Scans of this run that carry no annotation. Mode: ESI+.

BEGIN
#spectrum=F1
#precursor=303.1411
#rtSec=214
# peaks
m/z 303.141, abundance 100;
m/z 245.134, abundance 19;
m/z 231.119, abundance 13;
m/z 257.131, abundance 6;
m/z 232.120, abundance 4
END

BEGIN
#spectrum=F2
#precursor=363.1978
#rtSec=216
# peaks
m/z 363.197, abundance 100;
m/z 319.107, abundance 5
END

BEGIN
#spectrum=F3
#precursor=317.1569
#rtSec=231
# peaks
m/z 317.155, abundance 100;
m/z 245.135, abundance 95;
m/z 315.141, abundance 16;
m/z 213.041, abundance 13;
m/z 195.031, abundance 7;
m/z 243.120, abundance 7;
m/z 259.114, abundance 6;
m/z 158.975, abundance 6;
m/z 139.006, abundance 6;
m/z 246.137, abundance 6;
m/z 186.981, abundance 5;
m/z 249.064, abundance 5
END

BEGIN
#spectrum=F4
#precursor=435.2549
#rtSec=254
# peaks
m/z 435.256, abundance 100;
m/z 147.044, abundance 12;
m/z 204.100, abundance 7;
m/z 292.204, abundance 7;
m/z 433.237, abundance 6
END

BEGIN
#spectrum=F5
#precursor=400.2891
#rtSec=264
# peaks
m/z 211.093, abundance 100;
m/z 229.092, abundance 14;
m/z 212.095, abundance 13;
m/z 381.173, abundance 6;
m/z 193.067, abundance 5;
m/z 147.102, abundance 5;
m/z 231.090, abundance 4;
m/z 213.095, abundance 4;
m/z 384.170, abundance 4
END

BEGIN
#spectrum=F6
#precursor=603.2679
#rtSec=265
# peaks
m/z 415.163, abundance 100;
m/z 245.069, abundance 54;
m/z 227.059, abundance 43;
m/z 263.080, abundance 36;
m/z 416.166, abundance 18;
m/z 417.165, abundance 7;
m/z 228.061, abundance 5;
m/z 264.083, abundance 5;
m/z 209.048, abundance 4;
m/z 246.074, abundance 4;
m/z 433.174, abundance 4;
m/z 247.073, abundance 3
END

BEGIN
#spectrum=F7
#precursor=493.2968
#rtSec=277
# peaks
m/z 493.298, abundance 100;
m/z 491.273, abundance 8;
m/z 491.761, abundance 6;
m/z 133.087, abundance 4;
m/z 144.077, abundance 3;
m/z 177.114, abundance 3
END

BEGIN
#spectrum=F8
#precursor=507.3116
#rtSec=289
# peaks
m/z 507.314, abundance 100;
m/z 505.261, abundance 5
END

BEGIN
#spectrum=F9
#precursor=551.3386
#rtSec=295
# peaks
m/z 551.338, abundance 100;
m/z 549.284, abundance 10
END

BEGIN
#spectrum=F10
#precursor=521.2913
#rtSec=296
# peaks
m/z 521.292, abundance 100;
m/z 449.271, abundance 15;
m/z 463.280, abundance 13;
m/z 519.264, abundance 8;
m/z 450.272, abundance 8;
m/z 464.286, abundance 8;
m/z 244.119, abundance 6
END

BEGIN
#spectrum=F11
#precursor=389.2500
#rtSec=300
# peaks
m/z 389.250, abundance 100;
m/z 387.233, abundance 22;
m/z 149.023, abundance 1;
m/z 331.208, abundance 1
END

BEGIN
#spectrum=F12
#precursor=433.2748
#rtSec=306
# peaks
m/z 433.275, abundance 100;
m/z 431.257, abundance 12;
m/z 371.238, abundance 5;
m/z 331.213, abundance 2;
m/z 313.195, abundance 2;
m/z 314.196, abundance 2
END

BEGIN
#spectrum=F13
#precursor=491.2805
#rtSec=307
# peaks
m/z 491.281, abundance 100;
m/z 419.260, abundance 57;
m/z 420.265, abundance 7;
m/z 433.239, abundance 7;
m/z 343.210, abundance 6;
m/z 401.257, abundance 5
END

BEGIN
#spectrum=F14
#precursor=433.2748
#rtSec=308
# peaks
m/z 433.275, abundance 100;
m/z 431.259, abundance 32;
m/z 371.243, abundance 5
END

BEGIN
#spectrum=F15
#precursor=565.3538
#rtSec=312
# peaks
m/z 565.354, abundance 100;
m/z 563.309, abundance 9;
m/z 177.111, abundance 2
END

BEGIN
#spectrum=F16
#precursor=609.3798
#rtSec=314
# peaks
m/z 609.382, abundance 100;
m/z 607.335, abundance 4
END

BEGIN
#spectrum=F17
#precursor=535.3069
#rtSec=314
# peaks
m/z 535.307, abundance 100;
m/z 463.286, abundance 14;
m/z 477.298, abundance 8;
m/z 464.290, abundance 6;
m/z 478.295, abundance 4;
m/z 533.260, abundance 4;
m/z 445.266, abundance 4
END

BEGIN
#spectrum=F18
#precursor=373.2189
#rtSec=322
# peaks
m/z 373.218, abundance 100;
m/z 313.197, abundance 11
END

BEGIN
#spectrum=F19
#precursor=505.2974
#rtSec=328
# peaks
m/z 505.296, abundance 100;
m/z 433.276, abundance 57;
m/z 434.279, abundance 13;
m/z 435.283, abundance 6;
m/z 389.230, abundance 4;
m/z 415.268, abundance 4;
m/z 375.234, abundance 4;
m/z 357.222, abundance 4
END

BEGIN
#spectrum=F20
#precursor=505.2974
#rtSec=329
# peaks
m/z 505.296, abundance 100;
m/z 433.276, abundance 47;
m/z 434.279, abundance 14
END

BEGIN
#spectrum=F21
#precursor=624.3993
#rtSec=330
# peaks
m/z 624.400, abundance 100;
m/z 622.024, abundance 10
END

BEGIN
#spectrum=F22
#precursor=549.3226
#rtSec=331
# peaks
m/z 549.322, abundance 100;
m/z 477.304, abundance 35;
m/z 478.304, abundance 14;
m/z 547.312, abundance 5
END

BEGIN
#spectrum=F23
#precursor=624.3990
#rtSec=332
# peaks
m/z 624.398, abundance 100;
m/z 622.387, abundance 9
END

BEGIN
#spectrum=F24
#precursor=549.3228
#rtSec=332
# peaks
m/z 549.323, abundance 100;
m/z 477.302, abundance 18;
m/z 478.308, abundance 9;
m/z 115.959, abundance 5
END

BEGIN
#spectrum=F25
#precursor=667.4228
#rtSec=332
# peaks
m/z 667.422, abundance 100;
m/z 665.394, abundance 5;
m/z 133.084, abundance 4
END

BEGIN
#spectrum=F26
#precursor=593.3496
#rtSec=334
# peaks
m/z 593.350, abundance 100;
m/z 521.326, abundance 13;
m/z 591.320, abundance 7;
m/z 522.341, abundance 6;
m/z 535.335, abundance 5
END

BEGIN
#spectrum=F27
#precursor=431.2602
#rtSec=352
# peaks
m/z 431.260, abundance 100;
m/z 227.128, abundance 12;
m/z 125.093, abundance 11;
m/z 245.139, abundance 9;
m/z 171.099, abundance 8;
m/z 189.111, abundance 4;
m/z 371.239, abundance 4
END

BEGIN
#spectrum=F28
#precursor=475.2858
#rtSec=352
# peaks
m/z 475.286, abundance 100;
m/z 473.268, abundance 6;
m/z 149.072, abundance 5
END

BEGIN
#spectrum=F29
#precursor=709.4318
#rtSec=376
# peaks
m/z 365.275, abundance 100;
m/z 709.433, abundance 53;
m/z 366.280, abundance 35;
m/z 262.213, abundance 14;
m/z 307.270, abundance 13;
m/z 240.230, abundance 12;
m/z 126.053, abundance 9;
m/z 707.407, abundance 7;
m/z 651.426, abundance 6;
m/z 299.303, abundance 5;
m/z 367.281, abundance 5;
m/z 241.232, abundance 5;
m/z 381.237, abundance 5
END

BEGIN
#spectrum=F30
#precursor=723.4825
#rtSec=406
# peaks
m/z 723.485, abundance 100;
m/z 721.425, abundance 6
END

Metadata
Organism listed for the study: Homo sapiens
Instrument: maXis
Material: child mattress dust
Health: no asthma
Data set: Mattress Dust
